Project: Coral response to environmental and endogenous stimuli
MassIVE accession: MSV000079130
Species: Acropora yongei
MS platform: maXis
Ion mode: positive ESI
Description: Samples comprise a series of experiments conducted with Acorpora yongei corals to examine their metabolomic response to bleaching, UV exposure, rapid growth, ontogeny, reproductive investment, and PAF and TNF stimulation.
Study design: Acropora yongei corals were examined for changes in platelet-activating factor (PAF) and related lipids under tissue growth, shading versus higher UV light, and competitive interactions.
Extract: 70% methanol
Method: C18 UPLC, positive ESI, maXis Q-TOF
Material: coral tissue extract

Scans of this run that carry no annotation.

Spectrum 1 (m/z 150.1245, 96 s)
150.128=9, 135.103=100, 134.989=10, 134.097=39, 125.972=9, 120.079=8, 119.071=11, 117.078=10, 116.927=7, 93.072=9

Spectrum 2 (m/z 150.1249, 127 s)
135.103=100, 134.097=54, 119.069=13, 117.930=12, 116.935=22, 109.081=14, 105.031=10, 94.059=12, 93.058=13, 92.051=10

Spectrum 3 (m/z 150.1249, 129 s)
150.127=20, 135.104=100, 135.072=9, 134.095=23, 120.101=8, 120.080=9, 116.970=11, 115.000=9, 110.006=9, 97.991=10

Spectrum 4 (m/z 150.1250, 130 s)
150.129=17, 137.050=10, 136.107=29, 135.103=100, 134.096=68, 120.081=20, 116.935=11, 107.072=12, 105.068=10, 103.056=9

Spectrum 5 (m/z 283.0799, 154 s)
263.903=17, 241.009=24, 233.934=19, 214.923=20, 138.063=20, 137.054=17, 136.061=100, 119.030=17, 117.093=18, 103.080=20

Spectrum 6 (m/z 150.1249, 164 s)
135.103=100, 134.097=51, 120.080=35, 118.064=19, 107.085=16, 106.070=9, 105.072=8, 104.006=8, 96.046=8, 91.053=8

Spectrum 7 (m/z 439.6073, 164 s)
414.856=12, 410.131=13, 392.049=15, 361.942=11, 354.056=14, 295.089=12, 216.090=24, 136.062=100, 130.104=14, 118.003=12

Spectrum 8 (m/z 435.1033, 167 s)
419.779=20, 366.172=15, 359.105=18, 358.174=17, 257.997=15, 234.111=18, 225.088=16, 153.059=17, 136.062=100, 127.050=19

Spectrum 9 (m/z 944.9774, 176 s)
860.792=51, 770.303=69, 699.824=83, 513.955=91, 129.060=100

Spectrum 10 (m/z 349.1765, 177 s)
311.189=79, 277.092=94, 268.014=80, 247.096=79, 226.119=89, 168.080=80, 153.101=80, 123.947=82, 112.986=80, 96.083=100

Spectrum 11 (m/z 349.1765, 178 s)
217.084=72, 211.980=73, 192.895=76, 189.034=80, 170.088=76, 169.103=92, 157.109=100, 150.017=85, 146.070=79, 120.081=77

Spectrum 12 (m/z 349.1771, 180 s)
349.181=100, 288.866=24, 256.061=25, 240.138=18, 209.047=20, 178.049=17, 155.011=20, 130.063=19, 129.105=19, 121.034=20

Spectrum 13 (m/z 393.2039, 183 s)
393.209=100, 331.735=11, 305.117=10, 271.096=8, 268.145=10, 252.083=9, 211.109=9, 149.022=8, 120.082=9, 113.986=9

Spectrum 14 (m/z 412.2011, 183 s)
276.870=19, 244.096=20, 199.041=21, 189.163=20, 185.074=32, 184.073=100, 145.069=25, 136.094=19, 124.996=18, 120.077=18

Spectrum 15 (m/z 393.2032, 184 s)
393.208=100, 377.172=10, 262.914=12, 207.037=11, 201.116=12, 158.108=10, 149.055=13, 149.023=11, 142.021=12, 136.075=10

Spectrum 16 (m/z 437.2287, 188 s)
383.140=57, 341.882=64, 338.871=64, 330.375=59, 303.133=64, 263.128=61, 231.109=56, 205.908=59, 184.063=57, 131.080=100

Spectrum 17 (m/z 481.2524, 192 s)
349.433=82, 324.185=74, 322.075=90, 311.207=75, 308.891=100, 295.985=71, 172.085=72, 172.041=85, 136.075=74, 113.060=81

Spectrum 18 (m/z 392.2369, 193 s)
383.238=80, 377.149=66, 374.714=64, 344.219=64, 342.106=77, 334.711=100, 297.178=66, 223.096=69, 127.033=88, 115.096=80

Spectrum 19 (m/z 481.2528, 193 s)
407.187=74, 407.106=67, 342.968=65, 314.114=71, 304.149=100, 259.105=71, 254.979=61, 237.111=83, 154.132=64, 152.027=76

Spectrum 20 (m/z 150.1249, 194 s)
150.129=25, 148.110=8, 136.106=17, 135.104=100, 134.096=65, 120.081=27, 107.070=8, 106.066=9, 104.010=9, 94.065=9

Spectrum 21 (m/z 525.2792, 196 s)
525.287=100, 406.491=16, 393.212=16, 390.903=17, 324.870=18, 320.972=18, 239.146=17, 212.958=16, 188.042=16, 184.082=17

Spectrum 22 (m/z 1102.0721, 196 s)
946.551=13, 946.049=14, 945.070=15, 944.983=19, 943.982=25, 915.444=15, 863.392=17, 183.095=15, 182.092=15, 181.083=100

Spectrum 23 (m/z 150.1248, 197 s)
150.127=19, 136.108=26, 135.103=100, 134.945=8, 134.097=44, 120.080=30, 118.065=12, 115.056=12, 108.078=7, 107.079=7

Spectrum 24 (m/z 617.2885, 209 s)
609.447=52, 607.797=60, 550.291=57, 534.271=55, 508.269=100, 498.775=52, 488.899=60, 486.731=52, 434.247=56, 120.064=57

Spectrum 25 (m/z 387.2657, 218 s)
369.237=9, 339.219=9, 268.103=10, 223.133=10, 206.134=10, 205.131=100, 195.875=11, 178.120=32, 127.008=10, 98.036=11

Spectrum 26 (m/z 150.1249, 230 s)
150.128=19, 136.107=20, 135.103=100, 134.940=11, 134.096=47, 133.083=6, 122.096=7, 120.079=33, 108.076=6, 106.065=5

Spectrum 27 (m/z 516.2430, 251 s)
472.260=100, 443.229=40, 442.225=40, 381.918=50, 300.909=42, 262.057=39, 255.987=38, 237.126=39, 146.985=41, 128.040=43

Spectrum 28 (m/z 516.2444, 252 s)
516.245=100, 398.868=12, 322.271=13, 312.082=13, 283.101=13, 277.132=13, 235.127=12, 232.072=21, 202.064=16, 195.096=13

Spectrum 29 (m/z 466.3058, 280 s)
412.285=100, 338.256=50, 337.252=97, 320.244=51, 319.237=50, 227.177=43, 227.141=79, 213.164=65, 209.132=44, 199.144=39

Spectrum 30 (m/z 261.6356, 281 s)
253.133=67, 244.124=58, 226.124=67, 224.122=64, 223.146=43, 212.999=40, 145.100=100, 135.114=50, 133.100=59, 121.097=48
